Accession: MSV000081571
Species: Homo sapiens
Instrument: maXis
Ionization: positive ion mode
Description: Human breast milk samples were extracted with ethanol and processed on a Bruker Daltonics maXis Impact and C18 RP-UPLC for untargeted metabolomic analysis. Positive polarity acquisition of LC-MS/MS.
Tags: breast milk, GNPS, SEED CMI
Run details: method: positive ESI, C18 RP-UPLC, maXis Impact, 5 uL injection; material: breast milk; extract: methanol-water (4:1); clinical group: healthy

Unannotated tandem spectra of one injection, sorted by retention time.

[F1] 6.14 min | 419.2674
211.0990	9
229.1107	15
247.1212	57
248.1220	6
265.1318	100
266.1356	8
283.1436	11
419.2682	3

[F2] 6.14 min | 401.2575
167.0228	3
211.0989	13
229.1097	16
247.1220	48
248.1263	5
249.1532	7
265.1315	100
265.2110	3
266.1362	8
283.1432	12
285.1492	4
309.1720	6
327.1836	4
337.0662	3

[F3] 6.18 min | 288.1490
96.0204	4
146.9758	4
151.0228	5
173.9170	4
189.8999	4
211.0981	14
228.9790	4
229.1091	26
242.2489	4
247.1228	46
265.1317	100
266.1382	11
279.9344	4
283.1437	12

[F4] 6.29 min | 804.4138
134.0579	9
152.0711	29
220.0391	12
294.0723	8
339.2894	87
340.2946	21
540.3128	25
541.3036	7
558.3163	100
559.3257	32
588.3279	17
606.3484	11
768.3801	6
804.4161	16

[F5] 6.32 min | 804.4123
106.0629	6
152.0715	13
170.0814	12
188.0905	15
220.0375	17
294.0761	13
339.2888	99
340.2909	12
540.3125	21
541.3125	10
558.3182	100
559.3193	26
588.3279	22
804.4032	9

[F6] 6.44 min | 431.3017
112.0274	16
131.0011	26
149.0130	31
167.0217	45
203.1120	30
223.0493	100
239.1332	20
257.1428	22
275.1533	85
293.1643	35
294.1957	28
331.1782	75
349.1886	69
350.1924	15

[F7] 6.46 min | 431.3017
112.0274	29
131.0015	45
149.0119	41
167.0229	66
203.1114	51
223.0491	100
239.1341	30
257.1437	23
275.1530	93
293.1628	49
294.1946	38
331.1798	82
332.1800	16
349.1901	93

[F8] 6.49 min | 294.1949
95.0837	9
112.0289	6
116.9907	7
131.0012	29
134.9986	7
149.0124	36
150.0145	5
167.0225	23
223.0490	20
239.1332	14
257.1414	33
257.2114	6
275.1525	100
276.1585	29

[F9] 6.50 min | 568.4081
167.0208	3
203.1109	18
212.1148	4
223.0495	7
257.2123	3
275.1539	7
294.1951	37
294.6963	11
297.2033	100
298.2074	4
331.1806	15
332.1819	3
349.1897	11
350.1933	3

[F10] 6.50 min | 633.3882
239.1307	9
257.1429	12
275.1526	100
276.1534	11
293.1634	32
294.1679	8
313.1709	21
331.1776	33
349.1887	15
359.1704	36
360.1776	8
377.1841	40
378.1877	8
513.3457	11

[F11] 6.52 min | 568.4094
203.1105	15
212.1160	2
223.0492	4
257.2119	3
275.1544	6
293.1646	3
294.1954	21
294.6964	8
295.1971	2
295.2215	3
297.2030	100
298.2065	3
331.1789	12
349.1891	8

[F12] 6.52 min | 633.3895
239.1263	11
257.1397	24
275.1534	100
276.1576	16
293.1613	40
301.1697	9
313.1711	14
331.1787	37
332.1788	10
349.1875	12
359.1751	61
377.1842	51
378.1900	17
513.3474	13

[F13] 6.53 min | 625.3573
239.1360	7
257.1417	8
275.1533	48
276.1555	11
293.1620	16
313.1663	11
331.1780	20
349.1904	14
477.9886	6
513.3436	8
540.0058	12
558.0125	5
622.0290	100
623.0336	30

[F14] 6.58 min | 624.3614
239.1310	3
257.1438	3
275.1508	15
293.1635	6
313.1675	4
331.1785	5
393.9680	4
415.9701	3
455.9891	4
475.9930	3
477.9917	6
540.0076	12
558.0148	4
622.0283	100

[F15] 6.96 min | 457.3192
239.1324	13
257.1417	23
258.1460	3
275.1526	100
276.1556	12
277.1844	7
293.1632	46
294.1675	7
311.1725	5

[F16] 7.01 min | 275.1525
98.9793	2
129.0223	2
147.0079	2
149.0904	2
163.0279	1
197.0837	2
211.1072	2
223.1516	2
239.1319	19
240.1419	3
257.1391	19
258.1449	6
261.1483	2
275.1528	100

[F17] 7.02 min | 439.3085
195.0197	3
239.1314	14
240.1341	2
257.1424	22
275.1530	100
276.1526	19
277.1433	3
293.1614	30
294.1657	8
311.1676	4

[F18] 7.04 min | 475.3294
239.1319	15
257.1419	26
258.1480	4
275.1533	100
276.1561	17
277.1542	3
293.1629	41
293.2054	3
293.2354	3
294.1713	6
311.1720	4
457.3196	4
458.3203	2

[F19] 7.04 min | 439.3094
95.0887	2
153.1286	2
208.0922	2
239.1325	24
240.1320	4
257.1407	28
275.1519	100
276.1552	16
277.1542	2
293.1615	40
294.1661	6
311.1766	10
316.1830	4

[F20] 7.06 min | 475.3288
239.1302	15
240.1351	3
257.1433	12
258.1428	2
275.1529	100
276.1585	11
291.1255	2
293.1628	43
294.1679	6
311.1700	2
341.2047	2

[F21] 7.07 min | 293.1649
101.9848	3
105.0715	3
119.0821	4
127.0093	3
131.0680	3
239.1311	20
240.1299	5
250.9429	3
257.1422	27
258.1451	5
275.1515	100
276.1539	14
277.2079	3
293.1646	42

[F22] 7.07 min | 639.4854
239.1348	5
257.1435	20
258.1454	3
275.1527	100
276.1531	11
277.1883	3
293.1628	35
294.1700	6
312.1783	5
341.2062	38
342.2144	5
353.1978	4
439.3101	5
457.3208	6

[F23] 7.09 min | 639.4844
239.1336	13
257.1418	14
275.1514	100
276.1601	15
293.1647	48
335.1876	9
337.1014	15
337.2369	27
339.2296	16
341.2069	68
342.2123	9
353.1987	54
354.1991	15
457.3194	17

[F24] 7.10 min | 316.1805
105.0410	6
135.1154	5
147.1190	7
149.0591	7
239.1289	11
257.1405	41
273.1022	5
275.1519	100
276.1474	8
277.1503	6
279.2317	7
293.1651	26
294.1688	15
311.1666	6

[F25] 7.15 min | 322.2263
112.0307	22
131.0021	32
131.0841	10
149.0117	38
167.0244	32
223.0495	46
267.1651	21
275.1543	17
277.0874	9
285.1765	41
286.1792	9
301.1674	13
303.1824	100
304.1815	15

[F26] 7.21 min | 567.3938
267.1617	14
283.1580	31
284.1631	13
285.1723	34
301.1679	45
302.1851	6
303.1834	100
304.1891	26
321.1938	27
322.2075	7
341.2052	7
359.2068	11
565.3394	5
567.3976	19

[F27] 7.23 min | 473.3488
112.0294	17
149.0113	39
167.0221	38
217.1269	56
223.0486	87
267.1630	21
285.1730	37
285.2407	18
303.1842	100
304.1852	15
321.1939	22
322.2244	37
359.2106	60
377.2211	51

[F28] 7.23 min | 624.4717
217.1266	16
223.0491	6
226.1318	3
285.2435	2
303.1845	5
322.2261	42
322.7277	12
323.2297	4
325.2345	100
326.2382	8
359.2092	7
377.2221	5
540.0054	3
622.0286	27

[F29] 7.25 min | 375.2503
128.0620	7
149.0098	9
202.1086	5
211.1445	6
303.1396	5
317.1825	7
375.2493	100

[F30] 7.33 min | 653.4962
167.0215	2
217.1285	5
223.0482	2
226.1342	3
230.1273	3
311.1901	3
325.2355	100
326.2382	21
335.2277	4
347.2339	4
349.2381	4
351.2496	65
352.2560	17
359.2139	2

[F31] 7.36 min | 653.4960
217.1254	4
230.1438	4
311.1914	5
315.1656	4
325.2336	100
326.2365	16
327.2441	3
335.7312	6
336.2317	4
349.2321	4
350.2529	4
351.2518	83
352.2509	21
353.2618	4

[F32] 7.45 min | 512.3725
135.1161	15
149.0128	17
167.0231	22
223.0507	31
230.1362	36
237.2229	15
293.1796	42
311.1920	100
311.2569	15
312.1921	24
329.1996	69
348.2426	64
348.7450	19
385.2234	16

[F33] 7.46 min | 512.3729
112.0266	14
131.0011	17
149.0121	9
184.1084	12
223.0485	30
230.1351	15
293.1784	37
311.1899	100
311.2594	18
312.1900	17
329.2023	58
330.2010	15
348.2415	75
385.2312	19

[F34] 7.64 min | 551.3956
131.0027	20
149.0121	21
167.0231	23
197.1202	41
206.1247	12
243.1436	14
263.2361	15
319.1967	26
337.2052	100
338.2102	18
374.2581	84
374.7597	32
375.2624	14
393.2311	11

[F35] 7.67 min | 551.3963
131.0000	18
149.0132	21
167.0227	22
197.1197	34
206.1252	15
243.1423	13
263.2346	12
319.1939	34
337.2047	100
337.2742	9
338.2099	21
355.2163	23
374.2574	59
374.7591	34

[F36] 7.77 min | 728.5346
184.0732	15
197.1188	3
337.2024	3
337.2776	3
374.2567	15
374.7586	6
377.2664	100
378.2699	12

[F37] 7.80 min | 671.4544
171.0715	3
270.3124	4
317.1786	61
318.1824	17
319.1951	9
320.1992	3
335.1906	100
336.1951	20
337.2064	54
338.2086	16
355.2160	7
393.2293	6
394.2418	3
668.4120	3

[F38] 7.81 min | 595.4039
242.0770	2
313.2061	3
317.1803	56
318.1887	11
329.1889	2
331.2198	3
335.1900	100
336.1924	21
337.1925	3
353.1885	3

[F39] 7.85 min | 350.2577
95.0907	23
112.0285	24
123.1191	18
131.0011	46
149.0135	44
167.0216	40
189.0101	12
223.0466	49
295.1940	15
313.2037	43
313.2788	28
314.2026	13
331.2184	100
332.2159	21

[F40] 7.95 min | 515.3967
112.0278	22
149.0099	20
167.0232	20
223.0482	100
231.1422	67
295.1947	19
313.2037	30
331.2157	91
332.2176	19
349.2278	20
350.2578	63
350.7578	23
387.2436	55
405.2522	29

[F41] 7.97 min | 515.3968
112.0284	24
131.0022	17
149.0102	18
167.0236	30
223.0488	89
231.1425	58
295.1937	27
313.2040	55
331.2174	100
349.2187	16
350.2568	81
350.7572	38
387.2428	39
405.2502	32

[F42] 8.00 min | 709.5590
184.0733	4
353.2669	100
354.2698	20
355.2787	2
363.2661	6
377.2633	5
379.2824	97
380.2865	21
381.2869	2

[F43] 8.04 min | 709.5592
184.0727	2
353.2668	100
354.2709	19
355.2729	3
363.2639	3
377.2646	4
379.2820	77
380.2860	17
381.2880	3

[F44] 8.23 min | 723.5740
184.0764	5
244.1570	6
265.2480	5
354.1954	5
365.1073	21
366.1099	5
367.2806	30
369.1912	3
369.2140	6
370.1992	3
376.2716	5
379.2824	100
380.2851	24
381.2876	7

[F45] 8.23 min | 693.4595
184.0722	12
185.0107	21
185.0494	10
189.0066	10
225.0420	11
239.0565	26
335.1617	22
337.1042	16
337.1667	100
338.1699	22
339.1628	19
355.1941	34
356.1950	14
411.2197	14

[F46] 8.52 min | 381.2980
145.0154	35
153.0211	37
167.0377	31
170.9945	60
172.9907	27
174.9898	90
185.0105	61
189.0051	100
191.0008	49
199.0271	50
203.0218	44
205.0182	28
209.0866	26
381.2957	34

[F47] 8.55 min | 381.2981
130.9997	25
140.9824	32
143.0029	28
167.0399	24
170.9937	46
172.9918	24
174.9888	72
185.0112	79
185.0472	25
187.0045	25
189.0076	100
191.0010	30
199.0242	35
203.0226	39

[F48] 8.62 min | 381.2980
131.0009	47
143.0001	26
151.0084	28
157.0160	31
170.9951	50
174.9904	84
176.9875	29
181.0516	35
185.0121	69
187.0032	25
189.0059	81
199.0273	25
203.0201	65
381.2990	100

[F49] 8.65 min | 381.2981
130.9997	38
142.9973	24
153.0246	31
157.0155	31
170.9943	37
172.9909	23
174.9898	60
176.9866	31
185.0107	68
189.0044	100
191.0015	36
199.0283	25
203.0195	34
381.2993	48

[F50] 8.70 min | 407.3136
119.0847	17
180.0831	16
184.0733	18
193.0501	16
195.0670	20
196.1143	100
197.1124	25
205.0545	17
211.0268	22
235.1851	17
237.0615	22
312.3319	21
367.1936	25
407.3154	41

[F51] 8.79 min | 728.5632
184.0740	100
185.0718	4
263.2317	4
294.3165	3
307.2928	4
337.2741	35
338.2774	11
339.2875	7
363.2863	3
392.2909	8
542.4971	5
543.4949	6
666.4869	7
667.4899	3

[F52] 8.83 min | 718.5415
98.9854	5
121.1023	10
184.0741	41
239.2396	5
247.2411	4
265.2505	5
282.2774	7
308.2945	4
339.2914	9
407.8090	4
577.5212	100
578.5265	55
579.5243	18
715.5763	14

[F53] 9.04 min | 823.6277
146.9783	2
184.0742	4
206.0552	2
284.0018	3
305.9842	11
306.9816	2
423.3088	100
424.3118	18
425.3073	4
553.2283	2
681.5826	2
821.5287	2

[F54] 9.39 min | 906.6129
104.1088	4
184.0725	4
188.0941	4
206.1003	3
220.0393	12
239.1510	4
266.9935	4
305.9791	20
603.5371	100
604.5370	50
605.5458	11
822.5662	6
823.5886	4
906.6111	7

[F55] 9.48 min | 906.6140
93.0774	5
107.0852	5
188.0924	17
220.0382	13
263.2336	4
305.9790	27
421.1092	4
451.3340	5
603.4472	5
603.5363	100
604.5388	38
604.6021	6
605.5454	7
823.5789	7

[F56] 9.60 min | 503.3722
95.0971	7
121.1012	7
127.1103	6
147.1186	6
244.0715	6
247.2347	8
279.0766	5
291.2408	8
308.1637	6
337.2699	6
365.1243	6
375.2084	5
379.8137	6
503.3703	100

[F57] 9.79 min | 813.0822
115.0746	9
175.1366	12
184.0745	100
185.0781	9
233.1746	14
389.2529	19
447.2980	25
505.3392	8
563.3791	12
621.4155	12
679.4671	11
680.4679	8
737.5071	12
795.5447	9

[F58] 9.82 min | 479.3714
102.0940	18
147.1106	16
162.9098	17
228.2289	44
242.1936	17
253.0471	16
254.0536	17
256.2659	46
264.2621	16
284.3022	47
298.3196	17
311.2099	17
337.2771	23
479.3716	100

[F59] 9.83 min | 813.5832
117.0887	7
175.1317	25
184.0747	100
233.1723	7
251.1849	9
291.2283	6
331.2144	7
389.2538	12
447.2879	18
505.3393	9
563.3797	23
621.4132	10
679.4528	12
737.5126	8

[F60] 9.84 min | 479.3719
88.0755	12
119.0847	15
145.1038	12
172.9745	15
185.0569	11
191.8983	14
223.0640	11
228.2296	21
251.0476	11
253.0641	13
256.2655	26
309.1017	15
339.2942	16
479.3695	100

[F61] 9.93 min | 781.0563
175.1354	25
184.0737	100
223.0619	15
233.1724	15
300.0573	16
319.2104	14
355.0730	21
356.0863	17
358.0661	13
373.0966	12
389.2979	15
417.2449	18
430.0978	14
591.3716	20

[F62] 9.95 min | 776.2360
223.0639	30
225.0422	19
281.0496	15
285.0083	25
299.0604	73
300.0659	15
355.0687	100
356.0714	36
357.0683	18
359.0304	53
360.0284	20
371.1046	35
429.0871	33
430.0871	14

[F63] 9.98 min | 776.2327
167.0557	19
223.0630	43
225.0451	14
285.0144	33
299.0618	54
355.0722	100
356.0753	23
357.0666	24
359.0308	41
360.0309	14
371.1018	20
373.0816	22
429.0918	25
430.0843	15

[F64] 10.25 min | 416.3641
107.0488	4
122.0754	4
123.0796	4
135.0805	2
150.0673	17
151.0760	100
152.0794	17
163.1105	2
164.0806	6
176.0817	3
177.0894	10
191.1081	24
205.1224	3
416.3662	32

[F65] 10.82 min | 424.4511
172.1675	21
173.1816	4
195.0714	4
200.1920	4
201.1987	4
228.2488	6
256.2642	7
424.4480	100

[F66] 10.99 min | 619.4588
121.0995	9
235.0397	8
333.9475	20
393.9661	11
395.9634	11
413.9889	12
415.9655	9
455.9998	11
475.9942	25
477.9887	40
540.0048	100
541.0022	13
558.0240	32
559.0262	10

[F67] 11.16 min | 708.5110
184.0676	7
383.1447	6
439.2004	19
440.2062	6
495.2719	61
496.2704	24
497.2768	7
551.3288	100
552.3374	18
553.3312	7
607.3922	87
608.3959	34
663.4507	56
664.4578	21

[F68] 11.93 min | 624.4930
109.1118	7
143.9957	7
185.0153	7
217.0347	7
283.1267	7
313.2758	24
339.1839	17
340.1904	7
355.1906	11
413.2247	7
415.9847	9
540.0177	7
622.0297	100
622.1419	8

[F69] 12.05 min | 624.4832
455.9807	3
475.9932	5
477.9948	4
540.0032	12
541.0081	2
558.0171	5
622.0282	100

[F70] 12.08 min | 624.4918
393.9695	3
455.9849	3
475.9954	3
477.9892	5
540.0067	11
558.0143	4
622.0287	100

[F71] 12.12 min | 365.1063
96.0818	4
110.9578	6
143.0108	4
168.8692	4
184.0711	4
185.0393	4
192.8598	5
200.8557	7
218.8657	10
239.2108	5
272.8714	5
305.0817	5
347.0936	6
365.1064	100
